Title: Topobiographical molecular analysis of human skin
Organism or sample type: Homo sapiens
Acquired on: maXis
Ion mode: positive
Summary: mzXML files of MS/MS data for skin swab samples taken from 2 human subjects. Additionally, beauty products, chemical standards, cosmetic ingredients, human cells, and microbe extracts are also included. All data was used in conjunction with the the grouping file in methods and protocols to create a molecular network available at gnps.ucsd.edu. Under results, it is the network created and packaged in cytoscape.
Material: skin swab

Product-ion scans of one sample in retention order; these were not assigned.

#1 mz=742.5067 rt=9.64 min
{"peak_mz": [105.069,133.100,177.091,187.073,205.084,206.086,234.147,251.091,252.098,269.100,311.110,312.139,381.225,382.230,441.245,493.353,550.408,553.370,665.491,666.524,726.552,740.602], "intensity": [10,12,9,22,100,11,9,59,12,85,10,10,55,13,21,25,9,28,9,13,10,11]}

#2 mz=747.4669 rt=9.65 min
{"peak_mz": [161.097,187.073,205.084,206.090,224.103,233.078,251.090,252.096,269.095,270.112,309.278,312.149,337.107,381.223,383.232,495.353,554.378,556.373,575.349,728.545,744.532,745.532], "intensity": [23,21,100,37,21,38,83,25,21,21,32,26,23,23,25,25,22,25,26,25,62,29]}

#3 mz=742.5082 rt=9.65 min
{"peak_mz": [187.076,205.083,206.090,216.136,223.100,227.202,233.078,234.081,251.091,269.100,270.106,311.109,365.135,381.224,382.230,441.245,493.346,553.376,554.379,665.497,738.618,739.602], "intensity": [28,100,33,19,18,17,52,18,71,62,23,18,20,77,21,30,46,40,26,24,21,23]}

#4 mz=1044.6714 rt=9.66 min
{"peak_mz": [111.042,129.053,130.057,201.109,215.127,337.107,341.264,342.289,365.136,495.294,509.303,563.354,709.410,723.420,777.473,778.456,850.611,901.559,923.534,1027.693,1041.228,1042.708], "intensity": [53,50,28,47,40,33,88,36,54,52,29,34,85,29,48,41,29,38,100,35,32,28]}

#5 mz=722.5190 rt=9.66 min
{"peak_mz": [115.112,173.153,231.193,233.170,250.141,251.086,281.241,283.260,284.261,294.131,337.102,365.131,381.105,382.106,587.469,714.029,718.619,719.574,719.620,720.438,720.534,720.641], "intensity": [100,74,62,41,66,56,30,74,54,39,78,70,72,40,43,38,40,33,53,41,34,87]}

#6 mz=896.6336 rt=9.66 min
{"peak_mz": [115.109,117.090,173.150,175.134,231.190,281.250,295.263,337.103,365.133,487.323,563.373,585.421,586.420,650.469,662.468,814.467,892.712,893.709,894.605,894.694,894.718,894.926], "intensity": [49,21,100,16,29,22,19,37,55,19,15,17,16,15,17,17,14,22,15,34,21,18]}

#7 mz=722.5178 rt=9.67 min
{"peak_mz": [115.075,115.110,117.089,141.110,173.152,231.191,233.176,250.144,251.095,283.260,284.264,294.130,338.103,381.117,405.311,714.040,714.540,716.538,720.075,720.214,720.396,720.547], "intensity": [21,51,75,20,100,21,37,41,26,21,21,34,22,23,20,29,29,22,20,30,24,23]}

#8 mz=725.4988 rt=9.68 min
{"peak_mz": [115.074,115.110,117.088,173.151,175.132,208.130,231.193,250.141,251.149,294.132,337.099,365.135,371.238,387.272,714.534,716.523,722.322,722.553,723.052,723.333,723.554,723.658], "intensity": [4,15,13,6,5,4,5,18,4,9,7,9,4,4,9,4,12,100,99,5,54,4]}

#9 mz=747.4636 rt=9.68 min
{"peak_mz": [117.086,121.065,159.073,187.071,205.082,206.087,227.194,233.080,251.088,252.087,270.102,304.219,307.254,330.146,337.102,382.228,403.207,444.856,575.343,744.395,744.536,745.538], "intensity": [16,27,21,24,27,33,16,22,64,26,23,18,18,18,22,18,33,17,21,16,100,49]}

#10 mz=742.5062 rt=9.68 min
{"peak_mz": [205.083,215.066,216.136,233.079,241.206,244.133,251.089,269.100,270.101,290.139,308.148,309.151,326.158,381.224,382.235,438.286,550.397,553.374,665.500,738.596,739.589,740.586], "intensity": [62,20,24,21,15,23,61,100,22,15,42,21,17,47,21,21,18,27,36,23,17,28]}

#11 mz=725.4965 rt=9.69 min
{"peak_mz": [115.076,115.110,117.089,173.151,175.130,208.134,231.193,233.082,233.172,250.143,337.104,714.042,714.539,715.047,715.111,721.327,722.323,722.551,722.763,723.053,723.149,723.554], "intensity": [3,5,7,15,5,3,5,3,5,3,4,5,6,6,3,3,6,100,3,95,3,51]}

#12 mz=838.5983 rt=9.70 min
{"peak_mz": [115.111,117.090,173.151,174.157,175.132,231.194,232.203,233.175,269.245,309.272,337.102,445.312,541.120,547.419,615.503,834.722,835.163,835.542,835.696,836.136,836.556,836.718], "intensity": [76,95,87,36,41,50,38,60,44,53,42,44,57,41,38,37,41,47,40,41,100,57]}
